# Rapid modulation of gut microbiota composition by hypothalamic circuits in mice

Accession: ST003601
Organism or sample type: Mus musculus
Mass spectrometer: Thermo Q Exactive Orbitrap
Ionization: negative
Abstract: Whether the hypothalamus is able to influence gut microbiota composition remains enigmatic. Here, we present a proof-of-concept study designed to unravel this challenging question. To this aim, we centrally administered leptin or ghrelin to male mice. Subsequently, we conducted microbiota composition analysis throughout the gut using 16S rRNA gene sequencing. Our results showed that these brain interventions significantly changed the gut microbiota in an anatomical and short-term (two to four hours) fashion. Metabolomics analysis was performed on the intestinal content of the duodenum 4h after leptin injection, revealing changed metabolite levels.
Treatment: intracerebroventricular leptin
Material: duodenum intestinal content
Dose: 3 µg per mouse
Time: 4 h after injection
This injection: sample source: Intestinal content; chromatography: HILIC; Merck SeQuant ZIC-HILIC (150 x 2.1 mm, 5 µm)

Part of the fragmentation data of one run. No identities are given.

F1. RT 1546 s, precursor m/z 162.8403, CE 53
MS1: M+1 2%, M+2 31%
strong (>30%): 162.8406
medium (5-30%): 61.9884
weak (<5%): 117.1237 120.9345

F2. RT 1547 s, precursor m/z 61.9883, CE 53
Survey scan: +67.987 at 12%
strong (>30%): 61.9883

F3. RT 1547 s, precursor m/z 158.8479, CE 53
strong (>30%): 158.8480
medium (5-30%): 82.0062 109.9025 133.0043 145.1012

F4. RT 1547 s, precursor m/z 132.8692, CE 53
strong (>30%): 68.9958 132.8692
medium (5-30%): 51.0259 68.9926 91.9933 103.1305 112.9867 115.0048 124.9044 124.9147

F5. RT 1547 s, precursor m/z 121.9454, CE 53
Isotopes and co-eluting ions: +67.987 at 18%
strong (>30%): 61.9883
medium (5-30%): 91.9890 91.9937 94.0307

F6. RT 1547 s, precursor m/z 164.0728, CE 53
strong (>30%): 54.9874 91.9903 147.0468 157.0574 164.0716

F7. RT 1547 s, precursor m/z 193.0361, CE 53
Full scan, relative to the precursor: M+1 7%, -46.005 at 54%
strong (>30%): 57.7011 61.5210 68.7078 69.4734 71.8112 78.2739 90.9350 91.9904

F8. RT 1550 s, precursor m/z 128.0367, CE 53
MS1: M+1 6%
strong (>30%): 128.0368
weak (<5%): 54.0190 54.9359 69.0588 108.9000

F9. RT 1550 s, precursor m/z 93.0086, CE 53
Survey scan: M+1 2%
strong (>30%): 57.2094 62.7466 70.7617 93.0101

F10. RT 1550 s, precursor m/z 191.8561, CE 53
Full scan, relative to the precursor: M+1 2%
strong (>30%): 61.9884 145.8635 163.8741
medium (5-30%): 191.8569
weak (<5%): 63.9926 87.8908 91.9882 91.9930 161.9330

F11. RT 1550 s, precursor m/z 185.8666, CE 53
strong (>30%): 61.9884 139.8743 157.8849
medium (5-30%): 57.9757 71.0540 89.8952 91.9791 91.9898 133.8965

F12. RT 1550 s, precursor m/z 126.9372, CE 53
strong (>30%): 82.9466
medium (5-30%): 63.9925 89.9145 91.9904 112.1105

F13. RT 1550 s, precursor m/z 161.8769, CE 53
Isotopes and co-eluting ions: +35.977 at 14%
strong (>30%): 143.8666 161.8767
medium (5-30%): 63.9779 97.8933

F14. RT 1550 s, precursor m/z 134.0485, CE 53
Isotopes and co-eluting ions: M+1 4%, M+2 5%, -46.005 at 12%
strong (>30%): 107.0376 134.0486
medium (5-30%): 51.9090 74.0468 92.0265 99.9607

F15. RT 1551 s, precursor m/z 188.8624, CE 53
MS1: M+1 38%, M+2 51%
strong (>30%): 61.9884 142.8699
medium (5-30%): 50.9201 115.8598 124.8928 130.1234 147.1029 150.0370 160.8804

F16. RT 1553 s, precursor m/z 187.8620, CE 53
strong (>30%): 61.9883 141.8696 159.8801
medium (5-30%): 187.8621

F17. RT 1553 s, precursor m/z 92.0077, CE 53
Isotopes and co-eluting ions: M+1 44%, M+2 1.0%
strong (>30%): 52.0831 61.5944 75.5697

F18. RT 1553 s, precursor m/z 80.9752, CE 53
strong (>30%): 59.4077 62.4824 67.5247 75.0800

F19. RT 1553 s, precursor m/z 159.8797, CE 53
strong (>30%): 61.9883 141.8697 159.8801
medium (5-30%): 60.0838

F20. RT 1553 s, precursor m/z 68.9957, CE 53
strong (>30%): 65.4711 67.4241

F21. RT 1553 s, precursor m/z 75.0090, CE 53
strong (>30%): 75.0090
medium (5-30%): 52.2440 60.5079 66.4481

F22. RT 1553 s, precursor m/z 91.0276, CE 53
strong (>30%): 52.4191 53.4324 56.6315 69.1385 83.2539

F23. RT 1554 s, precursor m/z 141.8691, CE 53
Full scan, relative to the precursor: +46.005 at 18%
strong (>30%): 60.8579 64.2146 91.9892 113.5970 130.5632 141.8700

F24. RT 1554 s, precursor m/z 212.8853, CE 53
strong (>30%): 61.9884 120.9003
medium (5-30%): 77.9690 85.9907 91.9930

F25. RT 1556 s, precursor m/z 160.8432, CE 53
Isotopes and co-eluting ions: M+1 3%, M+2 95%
strong (>30%): 160.8433
weak (<5%): 56.7813 68.3834 75.0853

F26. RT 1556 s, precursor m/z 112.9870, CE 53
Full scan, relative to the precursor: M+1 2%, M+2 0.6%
strong (>30%): 68.9959
weak (<5%): 112.9871

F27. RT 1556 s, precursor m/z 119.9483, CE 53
strong (>30%): 61.9883
weak (<5%): 51.2714 51.6635 59.9404 60.4023 67.0566 75.6878 77.2028 88.3969

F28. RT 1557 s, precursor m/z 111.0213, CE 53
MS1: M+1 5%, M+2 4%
strong (>30%): 111.0213
medium (5-30%): 58.5082 78.9595 91.9909

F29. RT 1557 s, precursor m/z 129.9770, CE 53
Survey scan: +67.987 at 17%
strong (>30%): 61.9884
medium (5-30%): 91.9911
weak (<5%): 103.9161

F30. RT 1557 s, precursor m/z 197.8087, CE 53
strong (>30%): 61.9884 162.8403
medium (5-30%): 91.9903 150.9464 160.8438
